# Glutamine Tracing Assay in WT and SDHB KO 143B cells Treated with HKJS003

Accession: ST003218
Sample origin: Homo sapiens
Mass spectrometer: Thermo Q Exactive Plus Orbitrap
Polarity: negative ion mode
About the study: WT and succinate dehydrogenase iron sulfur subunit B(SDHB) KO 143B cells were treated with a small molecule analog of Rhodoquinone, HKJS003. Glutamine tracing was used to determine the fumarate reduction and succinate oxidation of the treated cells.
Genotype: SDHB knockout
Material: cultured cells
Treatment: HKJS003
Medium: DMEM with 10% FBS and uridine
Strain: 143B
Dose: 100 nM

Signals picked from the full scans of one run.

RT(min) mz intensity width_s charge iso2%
6.42 96.044 4.4e4 9 - -
6.44 176.046 8.7e4 28 - -
6.44 167.057 8.4e4 155 - -
6.44 170.046 6.3e4 6 - -
6.44 214.021 5.9e4 12 - -
6.44 116.064 4.9e4 13 - -
6.44 172.051 4.9e4 6 - -
6.44 187.073 4.8e4 6 - -
6.44 174.030 4.7e4 10 - -
6.44 180.989 4.6e4 57 - -
6.47 188.939 8.3e4 41 - -
6.47 115.050 5.9e4 25 - -
6.47 156.954 4.4e4 29 - -
6.49 95.979 2.8e5 166 - -
6.49 194.939 1.2e5 42 - -
6.49 156.063 9.1e4 14 - -
6.49 152.995 8.7e4 14 - -
6.49 150.017 7.0e4 15 - -
6.49 236.004 5.7e4 12 - -
6.49 151.039 5.7e4 14 - -
6.49 283.079 5.5e4 29 - -
6.49 97.028 4.9e4 35 - -
6.51 255.133 2.7e5 13 1 -
6.51 158.054 7.6e4 16 - -
6.51 262.029 7.3e4 13 - -
6.51 77.968 7.2e4 67 - -
6.51 134.972 7.2e4 19 - -
6.51 234.932 5.3e4 26 - -
6.51 233.078 4.5e4 15 - -
6.51 87.039 4.5e4 23 - -
6.51 174.061 4.4e4 13 - -
6.54 76.003 2.6e5 14 - -
6.54 183.067 2.1e5 13 - -
6.54 146.054 1.8e5 15 - -
6.54 119.060 1.8e5 15 - -
6.54 191.093 1.7e5 16 - -
6.54 156.056 1.7e5 13 - -
6.54 203.093 1.6e5 69 - -
6.54 147.030 1.5e5 13 - -
6.54 211.073 1.5e5 13 - -
6.54 237.089 1.5e5 4 - -
6.54 164.082 1.4e5 23 - -
6.54 158.071 1.4e5 13 - -
6.54 98.035 1.3e5 35 - -
6.54 230.105 1.3e5 4 - -
6.54 143.035 1.1e5 13 - -
6.54 182.047 1.1e5 6 - -
6.54 229.084 1.1e5 4 - -
6.54 176.082 1.0e5 14 - -
6.54 137.046 1.0e5 13 - -
6.54 104.024 1.0e5 14 - -
6.54 213.078 9.9e4 80 - -
6.54 177.041 9.8e4 19 - -
6.54 227.105 9.7e4 5 - -
6.54 203.057 9.3e4 23 - -
6.54 187.073 9.3e4 4 - -
6.54 97.003 9.0e4 14 - -
6.54 176.057 8.9e4 7 - -
6.54 162.030 8.7e4 27 - -
6.54 149.035 8.6e4 13 - -
6.54 218.104 8.5e4 13 - -
6.54 84.019 8.3e4 15 - -
6.54 206.046 8.3e4 48 - -
6.54 258.921 8.1e4 27 - -
6.54 148.062 8.0e4 33 - -
6.54 197.083 8.0e4 6 - -
6.54 217.073 7.9e4 13 - -
6.54 122.071 7.8e4 16 - -
6.54 201.089 7.7e4 25 - -
6.54 230.068 7.7e4 4 - -
6.54 170.046 7.6e4 17 - -
6.54 218.068 7.6e4 13 - -
6.54 108.044 7.3e4 74 - -
6.54 108.032 7.2e4 13 - -
6.54 127.014 7.1e4 35 - -
6.54 207.088 7.0e4 14 - -
6.54 123.030 6.6e4 14 - -
6.54 126.019 6.6e4 16 - -
6.54 131.043 6.3e4 13 - -
6.54 79.029 6.3e4 16 - -
6.54 227.068 6.1e4 6 - -
6.54 273.111 5.6e4 4 - -
6.54 141.066 5.6e4 17 - -
6.54 153.091 5.5e4 81 - -
6.54 135.038 5.0e4 14 - -
6.54 221.068 4.9e4 4 - -
6.54 145.086 4.8e4 68 - -
6.54 137.071 4.7e4 6 - -
6.54 268.096 4.3e4 4 - -
6.56 201.049 1.3e5 17 - -
6.56 141.091 6.6e4 123 - -
6.56 144.110 4.4e4 23 - -
6.57 290.037 1.0e5 16 - -
6.59 162.959 2.7e5 44 - -
6.59 118.071 5.2e4 12 - -
6.61 116.066 1.2e5 13 - -
6.61 155.946 4.8e4 9 - -
6.61 78.966 4.8e4 74 - -
6.61 83.013 4.6e4 77 - -
6.63 282.085 9.9e4 14 - -
